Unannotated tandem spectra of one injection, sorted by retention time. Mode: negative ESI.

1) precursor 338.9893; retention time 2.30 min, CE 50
202.079 | 100%; 203.087 | 95%; 201.071 | 38%; 189.872 | 3%; 65.933 | 3%

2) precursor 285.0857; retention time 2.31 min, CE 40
203.086 | 100%; 202.079 | 89%; 201.072 | 30%; 225.065 | 10%; 116.051 | 6%; 201.026 | 6%; 59.014 | 5%; 74.025 | 4%; 130.067 | 3%; 51.055 | 3%

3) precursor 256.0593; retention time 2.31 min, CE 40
202.079 | 100%; 203.087 | 94%; 201.072 | 26%; 201.026 | 6%; 237.941 | 4%

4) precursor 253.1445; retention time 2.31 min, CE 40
202.079 | 100%; 203.087 | 86%; 201.072 | 31%; 209.155 | 15%; 201.026 | 5%

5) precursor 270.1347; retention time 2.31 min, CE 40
202.079 | 100%; 203.087 | 97%; 201.071 | 33%; 270.135 | 4%; 201.026 | 4%; 66.931 | 3%; 85.073 | 3%; 134.906 | 3%

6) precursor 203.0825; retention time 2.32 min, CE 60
59.014 | 100%; 116.051 | 59%; 203.086 | 51%; 74.025 | 28%; 201.071 | 17%; 142.066 | 14%; 159.093 | 5%; 72.009 | 3%; 201.026 | 3%

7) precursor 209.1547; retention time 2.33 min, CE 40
202.079 | 100%; 203.087 | 94%; 201.072 | 31%; 209.154 | 22%; 61.988 | 14%; 201.026 | 5%

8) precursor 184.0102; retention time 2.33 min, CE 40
184.010 | 100%; 56.607 | 41%; 110.675 | 39%; 161.651 | 38%; 109.740 | 37%; 175.742 | 35%

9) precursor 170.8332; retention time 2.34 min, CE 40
170.833 | 100%; 66.010 | 7%; 145.027 | 6%

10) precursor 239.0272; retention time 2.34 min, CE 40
202.079 | 100%; 203.087 | 92%; 201.071 | 30%; 223.028 | 12%; 97.005 | 9%; 59.014 | 8%; 116.929 | 7%; 201.026 | 6%; 196.980 | 6%; 194.906 | 6%;
114.031 | 5%; 150.999 | 5%; 61.989 | 4%; 196.021 | 3%; 141.999 | 3%

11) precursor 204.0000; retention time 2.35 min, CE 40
202.079 | 100%; 61.988 | 77%; 201.072 | 36%; 59.014 | 16%; 201.027 | 7%; 60.018 | 6%; 117.054 | 4%

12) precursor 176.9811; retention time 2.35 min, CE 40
176.981 | 100%; 59.014 | 48%; 148.030 | 38%

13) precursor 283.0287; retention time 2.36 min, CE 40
202.079 | 100%; 203.087 | 91%; 201.071 | 38%; 201.026 | 30%; 59.014 | 27%; 61.988 | 3%; 202.028 | 3%; 203.053 | 3%

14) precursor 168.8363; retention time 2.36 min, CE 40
168.836 | 100%; 123.079 | 6%

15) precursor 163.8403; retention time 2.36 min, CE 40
163.840 | 100%; 147.045 | 35%; 72.009 | 10%; 151.908 | 8%; 68.050 | 7%; 131.021 | 7%; 149.982 | 6%; 107.956 | 6%; 61.989 | 6%

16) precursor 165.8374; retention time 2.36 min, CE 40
165.837 | 100%; 79.958 | 17%; 80.917 | 9%

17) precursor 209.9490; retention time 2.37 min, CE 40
202.079 | 100%; 203.087 | 86%; 61.988 | 38%; 201.072 | 23%; 209.950 | 14%; 201.026 | 8%; 124.008 | 7%; 84.991 | 6%; 203.052 | 3%

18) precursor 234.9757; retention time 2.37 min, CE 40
202.079 | 100%; 203.087 | 96%; 59.014 | 83%; 194.982 | 46%; 201.072 | 32%; 116.929 | 23%; 133.968 | 6%; 60.017 | 5%; 177.959 | 5%; 201.026 | 4%;
89.979 | 3%

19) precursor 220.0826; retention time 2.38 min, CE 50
202.079 | 100%; 203.087 | 95%; 201.071 | 33%; 61.988 | 32%; 201.026 | 11%; 59.014 | 3%

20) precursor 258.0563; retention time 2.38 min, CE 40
202.079 | 100%; 203.087 | 96%; 201.071 | 34%; 201.026 | 7%; 202.028 | 5%

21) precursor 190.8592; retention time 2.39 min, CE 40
144.867 | 100%; 61.989 | 11%; 131.974 | 9%; 190.859 | 8%; 65.041 | 5%

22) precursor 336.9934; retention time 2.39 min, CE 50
203.087 | 100%; 202.079 | 99%; 201.071 | 33%; 201.026 | 7%

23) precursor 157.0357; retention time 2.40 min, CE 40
59.014 | 100%; 157.039 | 21%; 112.923 | 11%; 114.934 | 10%; 112.955 | 6%; 79.021 | 4%

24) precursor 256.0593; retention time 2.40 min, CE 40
202.079 | 100%; 203.087 | 94%; 201.072 | 33%; 201.025 | 8%; 59.014 | 5%; 237.940 | 5%; 195.929 | 4%; 203.022 | 3%

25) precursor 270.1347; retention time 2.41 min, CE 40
202.079 | 100%; 203.087 | 93%; 201.072 | 37%; 270.136 | 7%; 201.027 | 5%; 202.029 | 3%

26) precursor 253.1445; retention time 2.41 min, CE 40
203.087 | 100%; 202.079 | 99%; 201.072 | 37%; 209.156 | 11%; 201.025 | 10%

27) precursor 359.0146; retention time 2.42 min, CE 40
203.087 | 100%; 202.079 | 100%; 217.003 | 52%; 59.014 | 49%; 201.072 | 34%; 201.025 | 18%; 174.993 | 12%

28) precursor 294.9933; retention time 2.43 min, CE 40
202.079 | 100%; 203.087 | 91%; 201.071 | 32%; 155.016 | 11%; 111.009 | 11%; 201.026 | 10%; 232.993 | 9%; 138.988 | 8%; 120.977 | 6%; 188.986 | 5%;
202.028 | 5%; 294.995 | 5%; 83.014 | 4%

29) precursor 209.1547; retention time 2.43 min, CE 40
202.079 | 100%; 203.087 | 98%; 201.071 | 33%; 209.154 | 24%; 61.989 | 7%; 201.026 | 6%; 203.025 | 3%

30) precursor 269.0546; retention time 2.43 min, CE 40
202.079 | 100%; 203.087 | 99%; 201.072 | 36%; 143.046 | 14%; 201.025 | 8%; 202.103 | 5%; 72.993 | 4%; 162.101 | 3%

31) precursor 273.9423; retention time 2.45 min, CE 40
202.079 | 100%; 203.087 | 94%; 201.072 | 39%; 99.926 | 29%; 201.026 | 9%; 83.931 | 5%; 229.952 | 5%; 273.942 | 5%; 214.004 | 4%; 211.943 | 3%

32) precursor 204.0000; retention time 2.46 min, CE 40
61.988 | 100%; 202.079 | 87%; 201.071 | 37%; 59.014 | 24%; 60.017 | 8%; 201.025 | 7%

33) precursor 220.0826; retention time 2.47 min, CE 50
202.079 | 100%; 203.087 | 89%; 201.072 | 28%; 61.988 | 20%; 202.029 | 5%; 201.027 | 5%

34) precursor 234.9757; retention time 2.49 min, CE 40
152.002 | 100%; 202.079 | 21%; 59.014 | 20%; 203.087 | 17%; 79.957 | 9%; 106.981 | 9%; 194.982 | 8%; 201.072 | 7%; 61.988 | 7%

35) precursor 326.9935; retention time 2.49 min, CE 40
152.002 | 100%; 202.079 | 46%; 203.087 | 34%; 201.071 | 14%; 79.957 | 7%; 106.981 | 7%; 201.025 | 3%

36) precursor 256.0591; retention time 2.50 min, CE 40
202.079 | 100%; 203.087 | 79%; 201.071 | 31%; 133.930 | 12%; 201.026 | 8%; 195.928 | 5%; 190.919 | 4%; 147.097 | 4%; 149.988 | 4%; 197.894 | 3%;
55.957 | 3%

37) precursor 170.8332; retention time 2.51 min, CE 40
170.833 | 100%; 96.960 | 19%

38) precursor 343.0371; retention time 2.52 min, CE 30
202.079 | 100%; 203.087 | 92%; 201.026 | 41%; 201.071 | 35%; 202.028 | 27%; 59.014 | 24%; 203.030 | 3%; 78.989 | 3%; 121.116 | 3%

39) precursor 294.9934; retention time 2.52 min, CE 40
203.087 | 100%; 202.079 | 97%; 201.072 | 35%; 61.988 | 9%; 201.024 | 7%; 138.989 | 7%; 155.016 | 6%; 232.994 | 5%; 111.009 | 5%; 188.987 | 4%;
159.171 | 4%; 68.884 | 4%; 76.065 | 4%; 120.977 | 4%

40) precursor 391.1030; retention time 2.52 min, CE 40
202.079 | 100%; 203.087 | 93%; 201.072 | 32%; 299.055 | 23%; 128.036 | 15%; 201.026 | 11%; 210.026 | 6%; 391.105 | 6%; 168.015 | 6%; 148.044 | 4%;
304.185 | 3%; 145.136 | 3%; 276.154 | 3%

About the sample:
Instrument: Thermo Orbitrap Exploris 120
Run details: run type: pooled QC; material: Colon; chromatography: HILIC; Premier ZHILIC column (2.1 × 100 mm, 1.7 μm)
Study: In Vivo Metabolic Flux Analysis of Glycolysis and the Pentose Phosphate Pathway Using U-¹³C-Glucose Stable Isotope Tracing
Accession: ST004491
